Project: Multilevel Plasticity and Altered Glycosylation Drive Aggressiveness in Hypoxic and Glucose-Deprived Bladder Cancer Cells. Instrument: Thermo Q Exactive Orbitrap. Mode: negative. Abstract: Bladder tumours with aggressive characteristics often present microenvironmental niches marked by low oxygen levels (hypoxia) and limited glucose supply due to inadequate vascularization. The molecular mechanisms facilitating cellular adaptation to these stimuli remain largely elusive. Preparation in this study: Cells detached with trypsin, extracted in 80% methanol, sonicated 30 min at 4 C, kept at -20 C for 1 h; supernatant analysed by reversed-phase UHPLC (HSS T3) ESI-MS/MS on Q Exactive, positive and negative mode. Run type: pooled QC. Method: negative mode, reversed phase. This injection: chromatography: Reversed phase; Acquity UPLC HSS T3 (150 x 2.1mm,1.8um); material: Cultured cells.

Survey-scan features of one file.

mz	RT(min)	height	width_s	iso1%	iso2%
258.917	0.72	1.5e6	6	-	-
242.944	0.72	1.4e6	6	-	-
378.919	0.72	1.4e6	5	-	-
294.954	0.72	1.2e6	4	-	-
365.889	0.72	1.1e6	4	-	-
310.932	0.72	1.1e6	5	-	-
333.939	0.72	8.2e5	5	-	-
145.098	0.72	8.1e5	5	-	-
306.920	0.72	7.2e5	5	-	-
213.086	0.72	6.5e5	5	-	-
265.951	0.72	6.5e5	5	-	-
384.937	0.74	1.5e7	5	-	-
394.892	0.74	4.7e6	5	8	-
326.904	0.74	2.3e6	5	-	-
462.880	0.74	1.3e6	5	-	-
530.868	0.74	1.0e6	5	-	-
410.866	0.74	8.5e5	5	-	-
446.907	0.74	7.7e5	5	-	-
393.895	0.74	7.2e5	5	-	-
112.985	0.76	7.9e7	6	2	1
248.961	0.76	3.5e7	5	-	-
316.949	0.76	2.8e7	5	-	-
96.959	0.76	1.9e7	5	-	-
180.973	0.76	1.3e7	5	3	-
186.929	0.76	9.7e6	5	-	-
332.923	0.76	6.9e6	4	-	-
264.935	0.76	4.5e6	4	-	-
118.941	0.76	2.0e6	4	-	-
260.874	0.76	1.1e6	8	-	-
196.947	0.76	6.2e5	4	-	-
164.947	0.78	4.8e6	10	-	-
164.956	0.78	4.6e6	5	-	-
228.065	0.78	3.5e6	4	-	-
102.956	0.78	1.2e6	10	-	-
96.968	0.80	3.2e7	4	-	-
131.045	0.80	2.2e6	4	-	-
118.050	0.80	8.0e5	5	-	-
146.045	0.82	4.1e7	5	6	-
215.033	0.82	3.3e7	5	-	-
132.029	0.82	2.9e7	5	5	-
92.927	0.82	1.6e7	3	-	-
154.928	0.82	1.2e7	6	-	-
94.924	0.82	1.1e7	3	-	-
217.030	0.82	1.1e7	5	-	-
124.007	0.82	1.1e7	5	-	-
168.043	0.82	9.2e6	6	4	-
229.012	0.82	5.0e6	7	8	-
156.925	0.82	4.1e6	5	-	-
274.878	0.82	2.8e6	6	-	-
128.034	0.82	2.8e6	5	-	-
196.811	0.82	2.5e6	13	-	-
265.996	0.82	2.4e6	5	-	-
212.887	0.82	2.3e6	3	-	-
280.036	0.82	2.3e6	6	-	-
108.901	0.82	2.2e6	5	-	-
251.980	0.82	1.8e6	6	-	-
243.957	0.82	1.7e6	5	-	-
212.877	0.82	1.6e6	5	-	-
200.805	0.82	1.6e6	13	-	-
266.005	0.82	1.6e6	3	-	-
110.898	0.82	1.4e6	5	-	-
132.867	0.82	1.3e6	5	-	-
274.888	0.82	1.3e6	5	-	-
287.978	0.82	1.2e6	3	-	-
170.902	0.82	1.1e6	5	-	-
272.843	0.82	1.0e6	3	-	-
276.875	0.82	1.0e6	6	-	-
134.864	0.82	9.2e5	5	-	-
251.990	0.82	9.1e5	6	-	-
136.917	0.82	9.0e5	5	-	-
88.039	0.82	8.5e5	6	-	-
197.799	0.82	7.8e5	15	-	-
238.901	0.82	7.4e5	7	-	-
259.023	0.82	6.4e5	10	-	-
252.831	0.82	6.3e5	3	-	-
273.962	0.82	6.2e5	5	-	-
178.898	0.82	5.8e5	3	-	-
154.918	0.84	1.2e7	10	-	-
216.919	0.84	1.1e7	10	-	-
132.945	0.84	6.8e6	7	-	-
156.915	0.84	4.3e6	8	-	-
195.051	0.84	3.2e6	5	-	-
216.928	0.84	3.0e6	7	-	-
78.958	0.84	2.7e6	15	-	-
134.943	0.84	2.6e6	7	-	-
308.099	0.84	2.5e6	5	-	-
280.027	0.84	1.9e6	10	-	-
336.879	0.84	1.8e6	6	-	-
80.974	0.84	1.6e6	7	-	-
257.812	0.84	1.4e6	8	-	-
232.893	0.84	1.2e6	8	-	-
198.918	0.84	1.0e6	7	-	-
274.869	0.84	9.7e5	13	-	-
322.045	0.84	8.8e5	5	-	-
144.869	0.84	8.4e5	7	-	-
146.866	0.84	8.0e5	8	-	-
170.892	0.84	8.0e5	6	-	-
82.971	0.84	7.7e5	6	-	-
358.851	0.84	7.0e5	5	-	-
211.001	0.84	6.6e5	5	-	-
198.908	0.84	6.5e5	11	-	-
314.906	0.84	6.4e5	7	-	-
290.852	0.84	6.0e5	5	-	-
244.023	0.84	5.8e5	5	-	-
96.959	0.86	1.3e8	16	-	-
96.968	0.86	3.3e7	10	-	-
191.020	0.86	5.3e6	5	-	-
194.946	0.86	3.2e6	7	-	-
336.869	0.86	2.8e6	12	-	-
176.936	0.86	2.6e6	8	-	-
314.897	0.86	1.6e6	8	-	-
259.809	0.86	1.3e6	8	-	-
406.067	0.86	1.0e6	4	-	-
606.076	0.86	8.8e5	16	-	-
197.800	0.86	7.8e5	12	-	-
221.835	0.86	6.5e5	10	-	-
196.976	0.86	6.2e5	4	-	-
195.804	0.86	6.1e5	12	-	-
352.843	0.86	6.0e5	10	-	-
760.076	0.86	5.8e5	5	-	-
323.029	0.88	7.3e6	5	-	-
135.030	0.88	6.0e6	5	-	-
194.937	0.88	4.4e6	11	-	-
362.052	0.88	3.9e6	5	-	-
444.023	0.88	2.4e6	4	-	-
420.996	0.88	1.6e6	6	-	-
326.980	0.88	1.2e6	8	-	-
171.007	0.88	7.4e5	5	-	-
133.013	0.90	6.9e6	6	-	-
111.019	0.90	1.3e6	7	-	-
124.991	0.90	8.8e5	4	-	-
221.825	0.90	8.1e5	20	-	-
222.842	0.90	5.9e5	16	-	-
224.866	0.92	1.4e6	9	-	-
284.834	0.92	1.1e6	12	8	34
218.914	0.92	6.5e5	13	-	-
222.833	0.92	5.8e5	11	-	-
216.910	0.94	2.8e7	11	-	-
194.927	0.94	2.1e7	7	-	-
98.955	0.94	6.3e6	14	-	-
336.860	0.94	4.0e6	9	-	-
186.856	0.94	3.1e6	15	7	30
232.884	0.94	2.5e6	12	-	-
218.905	0.94	2.3e6	11	-	-
196.923	0.94	2.0e6	7	-	-
218.886	0.94	1.4e6	10	-	-
352.834	0.94	1.2e6	9	-	-
284.824	0.94	1.2e6	10	-	-
314.877	0.94	1.0e6	7	-	-
96.956	0.94	1.0e6	5	-	-
330.852	0.94	9.4e5	9	-	-
456.808	0.94	7.5e5	6	-	-
346.825	0.94	7.2e5	9	-	-
96.934	0.94	6.8e5	8	-	-
306.806	0.94	6.0e5	14	-	-
338.855	0.94	5.8e5	9	-	-
89.023	0.96	9.4e6	4	4	-
330.843	0.96	1.4e6	8	-	-
346.815	0.96	1.2e6	8	-	-
98.963	0.96	1.1e6	15	-	-
238.892	0.96	1.0e6	9	-	-
97.958	0.96	1.0e6	15	-	-
96.963	0.96	1.0e6	8	-	-
278.881	0.96	9.7e5	9	-	-
96.985	0.96	8.0e5	13	-	-
248.847	0.96	7.3e5	9	-	-
87.008	0.96	6.1e5	11	-	-
196.885	0.99	1.5e6	21	-	-
208.974	0.99	9.3e5	6	-	-
96.970	0.99	8.0e5	6	-	-
160.842	1.01	3.1e7	13	-	-
162.839	1.01	2.9e7	13	-	-
89.023	1.01	1.1e7	6	3	-
215.886	1.01	7.3e5	6	-	-
181.938	1.03	6.7e5	13	-	-
255.823	1.05	2.8e6	16	-	-
257.820	1.05	2.7e6	14	-	-
259.817	1.05	1.0e6	13	-	-
177.845	1.11	1.6e6	13	-	-
179.842	1.11	1.5e6	13	-	-
168.949	1.14	6.1e5	17	-	-
164.957	1.14	6.0e5	15	-	-
205.840	1.16	1.3e7	14	1	93
209.834	1.16	3.9e6	15	-	-
163.846	1.16	1.5e6	14	-	-
161.849	1.16	1.4e6	14	-	-
125.872	1.16	1.4e6	14	-	-
102.956	1.16	8.1e5	14	-	-
219.846	1.16	7.5e5	14	-	-
203.844	1.16	7.3e5	17	-	-
187.873	1.18	2.5e6	13	-	-
215.869	1.18	2.4e6	12	-	-
189.870	1.18	1.6e6	13	-	-
157.863	1.18	1.3e6	26	-	-
159.860	1.18	8.6e5	23	-	-
127.869	1.18	8.1e5	14	-	-
217.866	1.20	1.6e6	12	-	-
170.870	1.22	1.9e6	13	-	-
197.902	1.22	1.8e6	12	-	-
172.868	1.22	1.2e6	14	-	-
